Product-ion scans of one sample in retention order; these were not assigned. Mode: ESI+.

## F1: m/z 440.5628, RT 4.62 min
165.094 | 338 / 193.000 | 999 / 211.106 | 150 / 313.042 | 250 / 335.101 | 166 / 345.405 | 100 / 346.172 | 237 / 346.676 | 254 / 347.202 | 114 / 349.958 | 111 / 354.910 | 83 / 359.747 | 82 / 361.307 | 87 / 386.842 | 191 / 387.044 | 226 / 389.042 | 711 / 390.050 | 88 / 409.775 | 83 / 410.014 | 101 / 410.486 | 113 / 410.990 | 94 / 431.108 | 296

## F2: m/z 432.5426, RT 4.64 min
165.080 | 258 / 193.044 | 815 / 211.084 | 619 / 296.060 | 216 / 305.148 | 999 / 306.146 | 558 / 327.086 | 119 / 329.114 | 121 / 334.116 | 143 / 339.149 | 134 / 339.716 | 168 / 341.122 | 197 / 341.900 | 174 / 342.371 | 134 / 344.242 | 138 / 377.832 | 130 / 378.861 | 141 / 414.161 | 179 / 417.071 | 160 / 423.077 | 970 / 424.081 | 135 / 424.692 | 121

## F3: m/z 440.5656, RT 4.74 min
221.125 | 85 / 229.158 | 96 / 231.047 | 999 / 231.983 | 97 / 233.018 | 377 / 234.115 | 59 / 259.047 | 65 / 280.022 | 83 / 319.996 | 71 / 323.100 | 52 / 324.260 | 62 / 326.125 | 82 / 336.067 | 161 / 381.105 | 65 / 383.039 | 74 / 390.036 | 73 / 394.013 | 56 / 395.042 | 151 / 421.120 | 147 / 421.968 | 123 / 423.219 | 63 / 424.077 | 108

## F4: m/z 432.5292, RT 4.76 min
192.928 | 68 / 209.113 | 136 / 221.058 | 166 / 275.053 | 68 / 311.023 | 98 / 327.035 | 999 / 328.026 | 71 / 336.877 | 82 / 338.053 | 78 / 342.040 | 91 / 342.282 | 65 / 347.065 | 573 / 356.156 | 62 / 374.164 | 78 / 377.303 | 76 / 380.992 | 113 / 388.157 | 153 / 399.125 | 163 / 401.225 | 63 / 413.044 | 116 / 414.058 | 118 / 415.194 | 82

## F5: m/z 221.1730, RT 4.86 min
111.057 | 999 / 135.021 | 64 / 137.045 | 350 / 153.017 | 24 / 162.960 | 125 / 164.989 | 235 / 177.026 | 185 / 179.015 | 274 / 191.015 | 513 / 193.036 | 301

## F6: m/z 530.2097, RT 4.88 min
221.103 | 75 / 278.966 | 158 / 308.961 | 84 / 356.009 | 56 / 384.036 | 70 / 414.999 | 868 / 415.960 | 208 / 439.007 | 189 / 453.980 | 326 / 455.015 | 999 / 455.966 | 193 / 456.136 | 68 / 456.975 | 55 / 471.998 | 513 / 473.009 | 144 / 479.006 | 479 / 479.945 | 124 / 494.046 | 612 / 495.016 | 156 / 512.002 | 734 / 513.016 | 646 / 514.114 | 135

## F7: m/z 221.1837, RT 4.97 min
105.080 | 62 / 111.051 | 999 / 125.155 | 47 / 134.959 | 34 / 137.025 | 209 / 141.144 | 46 / 149.079 | 103 / 152.929 | 21 / 164.971 | 26 / 168.991 | 33 / 177.025 | 140 / 178.924 | 69 / 191.090 | 298 / 193.050 | 361

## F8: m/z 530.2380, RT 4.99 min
221.036 | 125 / 278.984 | 140 / 291.069 | 335 / 383.952 | 96 / 414.980 | 838 / 415.967 | 247 / 439.034 | 191 / 439.965 | 96 / 453.983 | 278 / 455.013 | 859 / 456.029 | 220 / 472.011 | 486 / 472.987 | 162 / 479.024 | 287 / 480.032 | 181 / 485.130 | 145 / 494.047 | 679 / 495.013 | 245 / 511.012 | 121 / 512.005 | 837 / 513.039 | 999 / 514.044 | 193

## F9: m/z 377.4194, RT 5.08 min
209.210 | 38 / 221.062 | 999 / 222.067 | 135 / 223.115 | 89 / 227.092 | 46 / 228.033 | 38 / 257.059 | 45 / 258.037 | 35 / 261.822 | 48 / 263.042 | 52 / 264.092 | 82 / 265.045 | 55 / 269.115 | 45 / 276.061 | 44 / 286.241 | 44 / 294.006 | 62 / 309.135 | 56 / 314.075 | 41 / 315.267 | 60 / 367.016 | 85 / 368.088 | 423 / 369.031 | 67

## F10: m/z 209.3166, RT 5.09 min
105.022 | 123 / 107.089 | 87 / 121.164 | 31 / 122.997 | 68 / 133.161 | 230 / 135.073 | 383 / 139.163 | 999 / 146.924 | 123 / 148.084 | 208 / 149.087 | 544 / 150.897 | 144 / 153.022 | 62 / 159.000 | 131 / 163.091 | 438 / 165.078 | 824 / 167.043 | 805 / 175.110 | 22 / 175.928 | 85 / 177.093 | 237 / 179.114 | 87 / 189.078 | 113 / 191.022 | 904

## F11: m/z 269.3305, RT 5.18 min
111.076 | 182 / 141.048 | 368 / 142.095 | 71 / 163.181 | 83 / 165.077 | 149 / 175.051 | 170 / 179.090 | 224 / 181.066 | 170 / 195.104 | 82 / 201.057 | 88 / 205.056 | 134 / 207.088 | 732 / 208.119 | 73 / 209.067 | 626 / 210.102 | 62 / 219.098 | 366 / 220.079 | 61 / 225.118 | 491 / 233.087 | 558 / 234.126 | 52 / 251.017 | 999 / 251.151 | 155

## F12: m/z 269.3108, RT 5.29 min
111.150 | 58 / 139.117 | 207 / 141.079 | 386 / 165.122 | 220 / 173.047 | 51 / 174.100 | 53 / 175.097 | 99 / 177.114 | 56 / 179.067 | 84 / 181.090 | 110 / 195.120 | 56 / 205.105 | 169 / 207.095 | 572 / 209.085 | 612 / 219.081 | 234 / 221.091 | 93 / 223.093 | 71 / 225.113 | 412 / 233.058 | 296 / 249.095 | 144 / 251.084 | 999 / 252.054 | 91

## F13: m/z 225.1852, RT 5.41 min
105.117 | 47 / 109.134 | 61 / 113.104 | 220 / 119.100 | 40 / 121.053 | 105 / 137.073 | 140 / 139.160 | 106 / 147.087 | 139 / 151.081 | 67 / 152.130 | 73 / 161.083 | 53 / 165.067 | 456 / 167.011 | 82 / 175.060 | 142 / 179.119 | 245 / 181.078 | 220 / 182.998 | 40 / 191.030 | 65 / 192.056 | 48 / 193.022 | 125 / 205.073 | 307 / 207.089 | 999

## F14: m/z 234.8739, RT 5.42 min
130.928 | 37 / 145.176 | 30 / 159.178 | 78 / 188.013 | 43 / 189.065 | 999 / 189.973 | 215 / 197.053 | 47 / 201.183 | 30 / 203.178 | 34 / 205.097 | 96 / 213.084 | 39 / 214.065 | 50 / 215.016 | 35 / 217.211 | 54 / 219.763 | 31

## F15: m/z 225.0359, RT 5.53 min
105.090 | 56 / 113.105 | 108 / 121.132 | 51 / 123.145 | 82 / 137.068 | 118 / 139.091 | 63 / 147.156 | 561 / 149.109 | 484 / 151.083 | 263 / 152.053 | 46 / 163.109 | 52 / 165.143 | 955 / 167.058 | 36 / 175.105 | 245 / 179.051 | 316 / 181.107 | 190 / 183.062 | 32 / 191.045 | 127 / 192.064 | 57 / 193.082 | 588 / 205.084 | 189 / 207.084 | 999

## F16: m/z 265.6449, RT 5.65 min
144.036 | 24 / 153.005 | 25 / 168.090 | 174 / 189.085 | 28 / 203.071 | 999 / 204.108 | 75 / 205.076 | 36 / 218.115 | 26 / 221.029 | 38 / 223.085 | 25 / 230.113 | 21 / 235.063 | 21 / 237.104 | 29 / 247.040 | 108 / 256.022 | 23

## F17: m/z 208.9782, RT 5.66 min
105.132 | 102 / 118.991 | 96 / 123.069 | 394 / 130.992 | 129 / 133.039 | 615 / 135.131 | 145 / 139.037 | 221 / 147.196 | 712 / 161.085 | 263 / 163.098 | 339 / 165.105 | 845 / 165.902 | 152 / 175.059 | 999 / 175.166 | 172 / 175.998 | 111 / 177.053 | 87 / 179.109 | 123 / 189.116 | 224 / 191.096 | 563 / 195.106 | 86

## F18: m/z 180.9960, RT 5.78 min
172.023 | 693 / 178.818 | 999

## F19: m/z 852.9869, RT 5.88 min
380.291 | 47 / 398.345 | 237 / 399.308 | 65 / 560.356 | 33 / 706.407 | 999 / 706.734 | 34 / 707.383 | 434 / 707.646 | 36 / 708.414 | 128

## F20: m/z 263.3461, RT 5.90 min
139.052 | 151 / 141.084 | 166 / 188.147 | 293 / 203.106 | 999 / 203.865 | 87 / 213.240 | 170 / 217.053 | 528 / 239.991 | 282 / 243.091 | 144 / 245.022 | 78

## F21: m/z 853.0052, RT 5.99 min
380.308 | 27 / 398.329 | 249 / 399.351 | 53 / 560.422 | 42 / 568.184 | 34 / 582.077 | 49 / 586.015 | 40 / 587.028 | 33 / 589.029 | 107 / 607.068 | 42 / 642.018 | 35 / 706.444 | 999 / 707.397 | 513 / 708.386 | 108 / 777.186 | 28 / 790.021 | 24 / 809.184 | 28 / 810.201 | 26 / 816.238 | 35 / 816.641 | 23 / 817.113 | 33 / 833.120 | 39

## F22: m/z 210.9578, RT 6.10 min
100.990 | 80 / 123.075 | 556 / 133.081 | 175 / 137.124 | 87 / 149.085 | 273 / 151.084 | 177 / 159.031 | 115 / 163.103 | 175 / 165.115 | 74 / 167.100 | 988 / 168.095 | 169 / 174.984 | 196 / 177.069 | 214 / 181.022 | 70 / 190.999 | 999 / 193.126 | 330

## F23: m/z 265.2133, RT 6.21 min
135.047 | 20 / 139.075 | 136 / 175.118 | 29 / 177.088 | 26 / 191.100 | 45 / 203.097 | 999 / 204.051 | 40 / 215.077 | 35 / 219.085 | 31 / 247.046 | 832 / 248.014 | 60

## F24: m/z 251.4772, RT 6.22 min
105.087 | 90 / 135.127 | 372 / 139.084 | 999 / 141.128 | 95 / 145.084 | 92 / 151.083 | 111 / 160.981 | 214 / 163.081 | 120 / 167.024 | 638 / 168.041 | 753 / 169.147 | 149 / 174.093 | 89 / 177.160 | 175 / 189.226 | 125 / 191.022 | 290 / 193.068 | 312 / 194.178 | 116 / 205.111 | 406 / 207.080 | 94 / 208.096 | 186 / 209.099 | 665 / 233.023 | 856

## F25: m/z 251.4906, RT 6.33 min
111.075 | 47 / 131.062 | 29 / 139.069 | 380 / 145.089 | 38 / 157.061 | 26 / 165.055 | 36 / 167.046 | 97 / 168.095 | 104 / 173.136 | 72 / 174.106 | 33 / 177.093 | 63 / 189.080 | 35 / 191.114 | 76 / 193.039 | 46 / 201.007 | 25 / 203.053 | 38 / 205.082 | 223 / 209.100 | 187 / 219.076 | 54 / 231.098 | 31 / 233.098 | 999 / 234.108 | 24

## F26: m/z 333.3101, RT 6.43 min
263.165 | 39 / 264.952 | 21 / 273.019 | 80 / 287.014 | 84 / 289.004 | 999 / 290.009 | 211 / 291.003 | 142 / 304.006 | 221 / 305.045 | 971 / 306.023 | 145 / 307.006 | 37 / 315.037 | 454 / 316.014 | 91

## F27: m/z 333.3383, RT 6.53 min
165.022 | 27 / 252.996 | 32 / 263.061 | 67 / 273.045 | 72 / 289.011 | 999 / 289.928 | 90 / 290.074 | 36 / 291.063 | 112 / 304.098 | 91 / 305.034 | 955 / 306.026 | 196 / 313.132 | 66 / 314.170 | 38 / 315.045 | 346 / 316.007 | 63 / 321.709 | 28 / 324.187 | 25

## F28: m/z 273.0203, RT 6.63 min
109.053 | 29 / 121.036 | 113 / 125.053 | 159 / 135.085 | 171 / 137.020 | 79 / 151.026 | 999 / 152.078 | 70 / 153.107 | 22 / 168.992 | 20 / 179.065 | 60 / 181.031 | 136 / 194.986 | 132 / 211.057 | 229 / 222.828 | 26 / 229.107 | 30 / 233.903 | 26 / 243.030 | 26 / 253.118 | 47 / 254.089 | 44 / 255.182 | 45 / 264.962 | 24 / 271.274 | 28

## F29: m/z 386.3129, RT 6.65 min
132.078 | 71 / 185.107 | 139 / 204.024 | 999 / 209.045 | 91 / 243.153 | 78 / 265.000 | 84 / 268.095 | 70 / 272.147 | 63 / 281.034 | 699 / 311.172 | 89 / 317.970 | 68 / 325.113 | 68 / 326.018 | 131 / 327.140 | 79 / 339.275 | 92 / 341.109 | 132 / 343.067 | 62 / 355.966 | 87 / 366.257 | 162 / 367.165 | 352 / 368.155 | 699 / 369.146 | 171

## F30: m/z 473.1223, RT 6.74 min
219.077 | 93 / 273.130 | 82 / 277.039 | 73 / 299.084 | 85 / 315.206 | 105 / 357.165 | 139 / 408.211 | 76 / 409.219 | 139 / 411.074 | 117 / 417.328 | 78 / 419.180 | 171 / 425.152 | 145 / 427.187 | 95 / 435.212 | 392 / 436.199 | 216 / 437.246 | 513 / 438.256 | 123 / 441.142 | 73 / 453.264 | 999 / 454.200 | 465 / 455.254 | 812 / 456.199 | 202

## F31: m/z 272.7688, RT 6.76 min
120.962 | 250 / 135.084 | 312 / 151.011 | 291 / 195.050 | 732 / 197.045 | 999 / 208.167 | 189 / 217.052 | 192 / 226.222 | 175 / 233.044 | 583 / 234.029 | 405 / 234.239 | 169 / 241.010 | 701 / 252.225 | 258 / 252.804 | 172 / 253.083 | 266 / 253.258 | 229 / 254.098 | 228 / 258.772 | 178 / 262.991 | 181 / 265.714 | 228

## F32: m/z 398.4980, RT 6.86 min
128.143 | 206 / 131.047 | 343 / 142.111 | 334 / 150.066 | 268 / 157.080 | 475 / 171.136 | 335 / 199.146 | 270 / 203.178 | 257 / 225.198 | 339 / 251.202 | 244 / 253.122 | 592 / 254.066 | 256 / 271.089 | 220 / 272.054 | 299 / 285.741 | 227 / 327.271 | 999 / 328.241 | 416 / 340.360 | 197 / 361.182 | 279 / 379.130 | 345 / 381.200 | 385 / 385.397 | 242

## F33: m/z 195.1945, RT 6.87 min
132.959 | 115 / 135.140 | 970 / 137.081 | 257 / 139.147 | 103 / 140.109 | 202 / 149.068 | 120 / 151.056 | 130 / 153.022 | 147 / 161.047 | 166 / 165.098 | 999 / 175.055 | 475 / 177.105 | 665 / 193.108 | 246

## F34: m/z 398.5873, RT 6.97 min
157.066 | 245 / 159.072 | 273 / 161.069 | 999 / 173.139 | 193 / 245.105 | 164 / 253.182 | 173 / 307.169 | 195 / 319.065 | 211 / 327.193 | 446 / 337.193 | 179 / 339.092 | 231 / 347.023 | 295 / 354.162 | 243 / 355.067 | 225 / 357.076 | 159 / 369.074 | 283 / 370.191 | 162 / 379.159 | 813 / 380.258 | 501 / 381.099 | 456 / 382.424 | 293 / 396.278 | 382

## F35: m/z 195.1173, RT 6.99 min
147.306 | 229 / 165.139 | 593 / 175.072 | 999 / 175.438 | 219 / 175.982 | 416

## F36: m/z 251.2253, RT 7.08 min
105.120 | 46 / 111.105 | 174 / 131.113 | 29 / 133.079 | 81 / 141.059 | 999 / 142.085 | 58 / 145.052 | 28 / 147.131 | 217 / 157.187 | 124 / 159.041 | 65 / 174.075 | 64 / 175.092 | 475 / 176.067 | 105 / 177.054 | 622 / 189.122 | 288 / 191.085 | 49 / 201.085 | 43 / 205.035 | 41 / 207.065 | 192 / 209.161 | 91 / 219.103 | 260 / 233.109 | 49

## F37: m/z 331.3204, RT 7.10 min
133.123 | 39 / 161.094 | 999 / 162.104 | 90 / 170.991 | 35 / 188.195 | 53 / 221.117 | 86 / 251.089 | 37 / 271.928 | 47 / 275.189 | 69 / 287.143 | 54 / 291.686 | 49 / 296.182 | 35 / 299.141 | 53 / 303.078 | 41 / 306.716 | 36 / 311.145 | 88 / 312.206 | 94 / 313.182 | 225 / 314.072 | 72 / 315.109 | 62 / 322.931 | 56 / 329.053 | 36

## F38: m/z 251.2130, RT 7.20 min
111.142 | 128 / 119.066 | 96 / 133.142 | 242 / 139.045 | 208 / 141.096 | 999 / 147.036 | 205 / 157.114 | 283 / 163.154 | 85 / 175.101 | 412 / 175.961 | 89 / 177.103 | 734 / 189.184 | 132 / 191.070 | 118 / 201.115 | 98 / 205.039 | 73 / 207.091 | 274 / 209.083 | 221 / 219.031 | 291 / 231.100 | 140 / 232.042 | 186 / 233.052 | 394 / 235.967 | 125

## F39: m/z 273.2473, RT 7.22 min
121.102 | 226 / 137.148 | 228 / 144.046 | 528 / 149.027 | 430 / 155.078 | 256 / 161.120 | 350 / 186.218 | 448 / 191.009 | 224 / 194.959 | 271 / 197.163 | 343 / 215.188 | 242 / 226.971 | 225 / 253.101 | 999 / 254.235 | 297 / 256.827 | 261 / 259.178 | 262 / 265.159 | 263 / 271.334 | 335

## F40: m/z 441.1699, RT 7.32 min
245.077 | 125 / 265.192 | 103 / 271.122 | 110 / 281.135 | 358 / 283.158 | 158 / 299.144 | 180 / 301.125 | 110 / 311.176 | 102 / 333.165 | 103 / 341.223 | 108 / 377.129 | 103 / 387.240 | 107 / 395.211 | 122 / 403.280 | 249 / 404.271 | 108 / 405.258 | 543 / 406.212 | 135 / 411.236 | 144 / 421.216 | 757 / 422.225 | 337 / 423.238 | 999 / 424.233 | 367

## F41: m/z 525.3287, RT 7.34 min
273.089 | 67 / 274.062 | 22 / 425.135 | 22 / 451.142 | 27 / 456.251 | 57 / 463.221 | 999 / 464.236 | 359 / 465.309 | 55 / 479.178 | 740 / 480.162 | 272 / 481.190 | 324 / 482.225 | 95 / 483.344 | 21 / 506.247 | 27 / 507.171 | 186 / 508.167 | 69 / 509.210 | 63

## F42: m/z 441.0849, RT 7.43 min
223.114 | 123 / 267.156 | 119 / 281.121 | 697 / 283.155 | 150 / 285.103 | 120 / 299.120 | 173 / 323.122 | 111 / 347.256 | 160 / 349.146 | 134 / 365.265 | 152 / 383.198 | 104 / 387.192 | 158 / 395.197 | 132 / 403.221 | 287 / 404.221 | 104 / 405.223 | 999 / 406.278 | 128 / 409.243 | 132 / 421.269 | 980 / 422.295 | 321 / 423.227 | 759 / 424.229 | 215

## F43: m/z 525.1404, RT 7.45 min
330.087 | 263 / 424.159 | 195 / 427.169 | 281 / 461.177 | 205 / 463.223 | 789 / 464.172 | 207 / 465.264 | 193 / 479.228 | 999 / 480.187 | 327 / 481.205 | 656 / 483.210 | 867 / 487.243 | 204 / 489.226 | 413 / 495.166 | 283 / 497.217 | 242 / 505.153 | 262 / 506.046 | 339 / 506.263 | 219 / 507.149 | 562 / 508.133 | 490 / 508.311 | 205 / 509.201 | 743

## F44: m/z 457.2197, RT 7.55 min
187.017 | 54 / 239.095 | 57 / 247.089 | 63 / 251.204 | 57 / 267.136 | 77 / 285.138 | 70 / 325.116 | 77 / 327.174 | 55 / 385.120 | 48 / 395.278 | 37 / 401.231 | 66 / 403.221 | 51 / 409.261 | 62 / 411.178 | 35 / 419.221 | 215 / 420.223 | 57 / 421.260 | 284 / 422.187 | 99 / 437.261 | 605 / 438.295 | 263 / 439.212 | 999 / 440.223 | 295

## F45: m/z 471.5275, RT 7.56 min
219.095 | 50 / 221.112 | 48 / 265.057 | 46 / 269.107 | 112 / 279.201 | 45 / 285.107 | 111 / 329.097 | 42 / 389.204 | 71 / 407.187 | 65 / 416.196 | 48 / 417.230 | 84 / 423.260 | 54 / 425.251 | 49 / 434.149 | 62 / 435.251 | 247 / 436.231 | 109 / 437.257 | 127 / 452.172 | 197 / 453.224 | 999 / 454.215 | 218 / 454.897 | 57 / 455.271 | 197

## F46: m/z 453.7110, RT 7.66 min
277.111 | 70 / 295.149 | 127 / 297.083 | 76 / 311.152 | 88 / 313.110 | 79 / 323.125 | 101 / 351.012 | 90 / 353.194 | 72 / 389.185 | 118 / 401.179 | 75 / 407.169 | 167 / 408.203 | 112 / 409.205 | 82 / 417.224 | 296 / 418.209 | 104 / 419.249 | 166 / 423.309 | 95 / 425.191 | 113 / 434.265 | 108 / 435.187 | 999 / 436.200 | 230 / 437.238 | 406

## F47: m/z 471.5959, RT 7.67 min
245.071 | 47 / 263.166 | 27 / 265.013 | 34 / 313.031 | 29 / 323.151 | 32 / 331.183 | 27 / 339.197 | 30 / 399.161 | 38 / 407.227 | 66 / 409.239 | 27 / 417.186 | 67 / 419.204 | 53 / 425.267 | 45 / 426.183 | 30 / 434.209 | 30 / 435.231 | 296 / 436.212 | 91 / 437.235 | 63 / 452.200 | 139 / 453.213 | 999 / 454.201 | 250 / 455.151 | 72

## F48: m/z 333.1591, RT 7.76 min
252.932 | 24 / 263.064 | 31 / 273.133 | 32 / 285.026 | 25 / 288.057 | 44 / 288.998 | 999 / 290.006 | 186 / 291.087 | 33 / 291.229 | 30 / 294.041 | 21 / 295.101 | 30 / 305.034 | 889 / 306.030 | 147 / 306.981 | 31 / 307.998 | 22 / 309.773 | 29 / 312.144 | 45 / 313.199 | 85 / 314.116 | 48 / 315.103 | 26 / 316.141 | 24 / 319.284 | 42

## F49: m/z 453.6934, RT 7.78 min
189.163 | 81 / 253.079 | 67 / 281.130 | 124 / 282.127 | 82 / 283.145 | 71 / 295.055 | 68 / 297.192 | 84 / 299.173 | 147 / 313.172 | 89 / 389.205 | 130 / 391.162 | 103 / 393.215 | 93 / 401.220 | 128 / 407.274 | 201 / 409.228 | 180 / 417.189 | 272 / 419.210 | 292 / 425.246 | 132 / 434.255 | 264 / 435.233 | 999 / 436.202 | 313 / 437.239 | 903

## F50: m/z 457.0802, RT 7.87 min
161.151 | 50 / 243.096 | 50 / 245.120 | 65 / 281.131 | 80 / 297.176 | 74 / 299.073 | 62 / 311.157 | 52 / 327.118 | 50 / 391.227 | 77 / 393.149 | 53 / 401.202 | 48 / 403.283 | 162 / 409.213 | 142 / 411.193 | 134 / 419.255 | 238 / 420.227 | 51 / 421.231 | 352 / 422.321 | 68 / 437.221 | 675 / 438.234 | 223 / 439.260 | 999 / 440.249 | 221

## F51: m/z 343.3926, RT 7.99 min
200.098 | 43 / 209.084 | 42 / 211.066 | 56 / 215.209 | 69 / 233.135 | 78 / 240.190 | 999 / 241.211 | 119 / 242.159 | 49 / 242.897 | 44 / 287.080 | 52 / 293.180 | 170 / 297.209 | 41 / 300.088 | 41 / 304.929 | 46 / 307.199 | 54 / 311.141 | 63 / 323.031 | 45 / 324.160 | 60 / 325.148 | 186 / 326.020 | 116 / 327.094 | 41 / 333.992 | 62

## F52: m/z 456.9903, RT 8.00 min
235.114 | 257 / 257.128 | 57 / 283.157 | 84 / 299.087 | 75 / 301.196 | 47 / 307.167 | 68 / 351.252 | 45 / 357.085 | 55 / 367.219 | 54 / 374.102 | 71 / 391.246 | 77 / 403.226 | 89 / 409.249 | 73 / 419.230 | 263 / 420.286 | 72 / 421.220 | 181 / 422.315 | 82 / 427.260 | 74 / 437.245 | 999 / 438.251 | 353 / 439.208 | 668 / 440.212 | 200

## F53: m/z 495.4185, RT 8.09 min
287.034 | 999 / 288.054 | 155 / 289.064 | 25 / 369.179 | 62 / 387.223 | 27 / 477.256 | 101 / 478.169 | 26 / 479.242 | 68

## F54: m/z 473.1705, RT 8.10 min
167.020 | 65 / 203.064 | 999 / 204.120 | 95 / 209.075 | 399 / 265.094 | 165 / 319.158 | 101 / 401.184 | 73 / 407.216 | 59 / 409.246 | 89 / 417.210 | 91 / 418.275 | 56 / 419.247 | 356 / 420.208 | 99 / 425.183 | 83 / 435.262 | 218 / 436.200 | 97 / 437.257 | 643 / 438.198 | 317 / 453.237 | 514 / 454.254 | 212 / 455.219 | 324 / 456.263 | 140

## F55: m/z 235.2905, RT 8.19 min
117.114 | 50 / 119.094 | 46 / 131.171 | 125 / 133.136 | 38 / 135.112 | 37 / 147.150 | 186 / 149.051 | 55 / 151.089 | 43 / 157.141 | 198 / 159.121 | 871 / 161.102 | 56 / 175.131 | 355 / 176.135 | 331 / 179.136 | 73 / 185.098 | 183 / 189.099 | 621 / 191.153 | 999 / 193.133 | 76 / 202.069 | 40 / 203.082 | 593 / 207.125 | 195 / 217.089 | 200

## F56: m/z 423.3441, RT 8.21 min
173.093 | 186 / 207.129 | 342 / 223.054 | 395 / 230.147 | 189 / 277.193 | 254 / 283.156 | 194 / 295.175 | 242 / 301.053 | 162 / 309.127 | 389 / 311.228 | 206 / 350.988 | 291 / 367.196 | 325 / 369.182 | 474 / 377.275 | 227 / 379.147 | 165 / 388.272 | 269 / 395.348 | 239 / 399.678 | 224 / 404.217 | 459 / 405.230 | 999 / 406.159 | 304 / 407.083 | 262

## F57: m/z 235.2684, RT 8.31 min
122.118 | 93 / 131.088 | 73 / 135.153 | 39 / 141.091 | 32 / 144.120 | 41 / 147.129 | 286 / 151.140 | 49 / 157.158 | 205 / 159.122 | 858 / 161.163 | 68 / 165.085 | 53 / 174.014 | 31 / 175.102 | 428 / 176.127 | 353 / 179.068 | 98 / 185.106 | 184 / 189.123 | 707 / 191.152 | 999 / 193.004 | 60 / 203.072 | 714 / 207.099 | 309 / 217.078 | 179

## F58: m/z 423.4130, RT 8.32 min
209.049 | 100 / 265.146 | 110 / 267.145 | 104 / 281.135 | 222 / 283.131 | 91 / 293.130 | 96 / 295.161 | 115 / 301.214 | 73 / 307.151 | 120 / 311.161 | 98 / 323.118 | 83 / 325.198 | 320 / 335.212 | 100 / 347.210 | 148 / 365.300 | 102 / 387.241 | 223 / 393.235 | 239 / 395.251 | 135 / 403.273 | 95 / 404.174 | 152 / 405.231 | 999 / 406.230 | 144

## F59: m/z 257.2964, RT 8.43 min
186.991 | 468 / 204.002 | 999 / 219.084 | 639

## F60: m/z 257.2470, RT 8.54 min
152.084 | 973 / 186.084 | 274 / 199.209 | 999 / 213.053 | 403 / 225.084 | 724 / 237.184 | 539 / 238.116 | 260

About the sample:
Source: Fungi
MS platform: amaZon X
Preparation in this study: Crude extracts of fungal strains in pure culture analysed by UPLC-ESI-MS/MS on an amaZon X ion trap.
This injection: material: crude extract of pure fungal culture; method: UPLC-ESI-MS/MS, amaZon X; setting: root endosphere isolate
Study: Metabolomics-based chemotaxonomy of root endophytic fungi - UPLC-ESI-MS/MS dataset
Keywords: Endophytes, Fungi
